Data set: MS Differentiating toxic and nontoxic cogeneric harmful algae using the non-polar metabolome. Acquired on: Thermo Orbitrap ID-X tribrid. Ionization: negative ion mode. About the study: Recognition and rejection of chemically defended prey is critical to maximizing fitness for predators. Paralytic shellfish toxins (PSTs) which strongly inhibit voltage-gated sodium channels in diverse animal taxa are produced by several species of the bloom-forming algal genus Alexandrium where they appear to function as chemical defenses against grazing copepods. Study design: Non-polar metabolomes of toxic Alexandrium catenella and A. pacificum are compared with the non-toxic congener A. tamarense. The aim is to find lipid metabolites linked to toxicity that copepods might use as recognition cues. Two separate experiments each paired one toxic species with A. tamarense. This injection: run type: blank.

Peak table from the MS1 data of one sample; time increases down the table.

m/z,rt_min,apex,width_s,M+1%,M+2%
349.012,2.64,4.9e4,10,-,-
641.024,2.64,4.8e4,7,-,-
490.995,2.64,4.8e4,19,-,-
427.021,2.64,4.7e4,47,-,-
577.011,2.64,4.6e4,53,-,-
656.885,2.64,4.1e4,5,-,-
567.463,2.64,4.1e4,3,-,-
266.987,2.64,4.1e4,12,-,-
294.982,2.64,4.0e4,18,-,-
507.443,2.65,8.2e4,10,-,-
521.459,2.65,7.9e4,4,-,-
537.454,2.65,7.4e4,4,-,-
325.184,2.65,7.3e4,3,-,-
514.894,2.65,7.0e4,6,-,-
396.891,2.65,6.5e4,12,-,-
477.302,2.65,5.6e4,2,-,-
505.427,2.65,5.4e4,3,-,-
471.009,2.65,5.0e4,14,-,-
174.829,2.65,4.7e4,4,-,-
402.885,2.65,4.4e4,11,-,-
465.877,2.65,4.1e4,6,-,-
511.365,2.66,1.1e5,4,-,-
440.224,2.66,1.0e5,3,-,-
378.918,2.66,1.0e5,12,-,-
176.998,2.66,9.1e4,41,-,-
437.304,2.66,8.4e4,3,-,-
383.015,2.66,8.4e4,9,-,-
481.333,2.66,8.0e4,3,-,-
523.438,2.66,8.0e4,2,-,-
446.906,2.66,7.4e4,13,-,-
479.034,2.66,7.4e4,9,-,-
404.929,2.66,7.0e4,6,-,-
269.002,2.66,5.8e4,8,-,-
472.917,2.66,5.8e4,13,-,-
565.483,2.66,5.6e4,4,-,-
679.021,2.66,5.5e4,9,-,-
344.979,2.66,5.4e4,20,-,-
657.055,2.66,5.3e4,18,-,-
513.000,2.66,5.1e4,6,-,-
497.005,2.66,4.9e4,15,-,-
765.036,2.66,4.9e4,30,-,-
371.014,2.66,4.7e4,8,-,-
254.990,2.66,4.6e4,6,-,-
577.047,2.66,4.6e4,7,-,-
639.028,2.66,4.4e4,6,-,-
189.008,2.66,4.4e4,11,-,-
502.995,2.66,4.4e4,3,-,-
757.049,2.66,4.1e4,12,-,-
455.319,2.66,4.0e4,5,-,-
172.832,2.66,4.0e4,7,-,-
173.435,2.67,1.1e5,16,-,-
466.299,2.67,1.0e5,4,-,-
255.233,2.67,9.0e4,6,-,-
345.076,2.67,9.0e4,2,-,-
362.940,2.67,8.5e4,12,-,-
369.035,2.67,8.2e4,18,-,-
497.458,2.67,8.0e4,3,-,-
559.020,2.67,7.1e4,26,-,-
178.865,2.67,6.8e4,7,-,-
218.989,2.67,6.7e4,7,-,-
1111.508,2.67,5.6e4,3,-,-
491.134,2.67,5.4e4,4,-,-
709.048,2.67,5.4e4,7,-,-
543.047,2.67,5.4e4,18,-,-
535.002,2.67,5.3e4,19,-,-
679.057,2.67,5.3e4,65,-,-
713.023,2.67,4.6e4,44,-,-
513.036,2.67,4.6e4,53,-,-
575.015,2.67,4.5e4,15,-,-
550.997,2.67,4.3e4,19,-,-
301.011,2.67,4.2e4,16,-,-
459.028,2.67,4.0e4,12,-,-
583.038,2.68,7.4e4,70,-,-
404.303,2.68,5.4e4,3,-,-
545.026,2.68,4.7e4,29,-,-
485.433,2.68,4.5e4,7,-,-
695.032,2.68,4.2e4,16,-,-
351.008,2.69,8.5e4,7,-,-
305.023,2.69,8.3e4,18,-,-
577.483,2.69,7.4e4,7,-,-
445.012,2.69,5.7e4,49,-,-
1212.916,2.70,1.2e5,12,-,-
905.560,2.70,1.1e5,3,-,-
533.006,2.70,7.1e4,30,-,-
344.997,2.70,5.1e4,21,-,-
691.040,2.70,4.9e4,6,-,-
595.038,2.70,4.5e4,8,-,-
669.458,2.71,1.0e5,3,-,-
319.002,2.71,6.3e4,15,-,-
365.024,2.71,5.1e4,16,-,-
483.417,2.71,4.6e4,11,-,-
456.302,2.71,1.1e5,11,-,-
580.339,2.71,7.7e4,3,-,-
180.862,2.71,6.9e4,6,-,-
633.395,2.71,4.1e4,3,-,-
581.369,2.72,1.0e5,7,-,-
336.941,2.72,4.7e4,13,-,-
382.174,2.72,4.7e4,6,-,-
448.987,2.72,4.1e4,3,-,-
439.416,2.73,1.2e5,4,-,-
995.546,2.73,1.0e5,6,53,-
158.082,2.73,4.2e4,6,-,-
455.232,2.74,1.2e5,4,-,-
226.966,2.74,8.6e4,11,-,-
552.473,2.75,1.0e5,4,-,-
837.491,2.75,9.0e4,4,67,67
879.195,2.75,9.0e4,4,51,-
469.402,2.75,8.9e4,5,-,-
926.562,2.75,8.6e4,3,-,-
858.574,2.75,8.1e4,7,-,-
242.944,2.75,6.9e4,11,-,-
369.337,2.75,5.8e4,5,-,-
649.010,2.75,5.1e4,14,-,-
242.176,2.75,5.1e4,6,-,-
1131.521,2.75,4.2e4,4,-,-
582.880,2.75,4.2e4,4,-,-
381.337,2.75,4.1e4,5,-,-
781.554,2.76,1.1e5,6,60,43
1063.534,2.76,7.8e4,4,-,-
495.385,2.76,6.6e4,2,-,-
294.179,2.76,4.5e4,4,-,-
356.998,2.76,4.4e4,10,-,-
465.341,2.77,7.2e4,4,-,-
449.333,2.77,6.7e4,4,-,-
743.601,2.77,6.2e4,7,61,-
1001.549,2.77,5.5e4,3,-,-
1262.913,2.78,7.5e4,9,-,-
1131.754,2.78,5.9e4,2,-,-
319.001,2.78,5.6e4,4,-,-
715.126,2.78,5.1e4,3,-,-
188.998,2.78,4.6e4,18,-,-
835.552,2.78,4.2e4,2,-,-
345.104,2.79,9.8e4,6,-,-
859.459,2.79,9.1e4,2,-,-
857.462,2.79,7.9e4,3,75,-
368.999,2.79,7.7e4,8,-,-
513.465,2.79,6.3e4,3,-,-
861.457,2.79,6.0e4,3,-,-
711.064,2.79,5.7e4,3,-,-
805.030,2.79,5.4e4,3,-,-
947.439,2.79,5.4e4,3,-,-
447.373,2.79,5.3e4,2,-,-
388.985,2.79,4.8e4,7,-,-
681.017,2.79,4.6e4,6,-,-
529.011,2.79,4.4e4,13,-,-
545.006,2.79,4.4e4,4,-,-
347.013,2.79,4.4e4,56,-,-
565.520,2.79,4.3e4,5,-,-
272.997,2.79,4.3e4,7,-,-
1163.923,2.79,4.2e4,5,-,-
731.014,2.79,4.2e4,8,-,-
471.009,2.79,4.1e4,37,-,-
673.030,2.79,4.1e4,9,-,-
172.830,2.80,1.2e5,3,-,-
168.836,2.80,9.8e4,4,-,-
529.031,2.80,8.8e4,4,-,-
514.225,2.80,6.6e4,4,-,-
495.009,2.80,5.6e4,10,-,-
172.832,2.80,4.7e4,3,-,-
448.987,2.80,4.5e4,10,-,-
603.008,2.80,4.3e4,4,-,-
341.145,2.80,4.2e4,17,-,-
659.034,2.80,4.2e4,36,-,-
721.031,2.80,4.1e4,6,-,-
791.051,2.80,4.0e4,6,-,-
479.375,2.81,1.1e5,4,-,-
294.950,2.81,1.1e5,5,-,-
383.014,2.81,8.7e4,9,73,-
677.042,2.81,6.3e4,24,-,-
567.007,2.81,5.8e4,49,-,-
797.042,2.81,5.5e4,28,-,-
294.953,2.81,5.0e4,7,-,-
316.986,2.81,5.0e4,8,-,-
515.052,2.81,4.9e4,53,-,-
591.374,2.81,4.9e4,3,-,-
641.043,2.81,4.7e4,7,-,-
723.027,2.81,4.5e4,10,-,-
328.986,2.81,4.3e4,6,-,-
367.003,2.81,4.3e4,18,-,-
641.060,2.81,4.3e4,12,-,-
267.007,2.81,4.3e4,17,-,-
399.007,2.81,4.0e4,12,-,-
331.002,2.81,4.0e4,9,-,-
789.181,2.82,1.0e5,4,78,58
433.012,2.82,8.0e4,40,-,-
336.993,2.82,6.2e4,19,-,-
433.048,2.83,5.4e4,8,-,-
511.021,2.83,4.2e4,16,-,-
298.995,2.83,4.2e4,7,-,-
625.049,2.83,4.1e4,5,-,-
473.005,2.84,9.5e4,9,-,-
361.009,2.84,4.8e4,30,-,-
1165.989,2.84,4.1e4,85,-,-
344.997,2.84,4.0e4,9,-,-
319.002,2.84,6.1e4,6,-,-
295.001,2.84,5.5e4,3,-,-
223.000,2.84,5.1e4,30,-,-
541.031,2.84,4.2e4,3,-,-
398.177,2.85,4.5e4,4,-,-
881.467,2.86,8.6e4,3,-,-
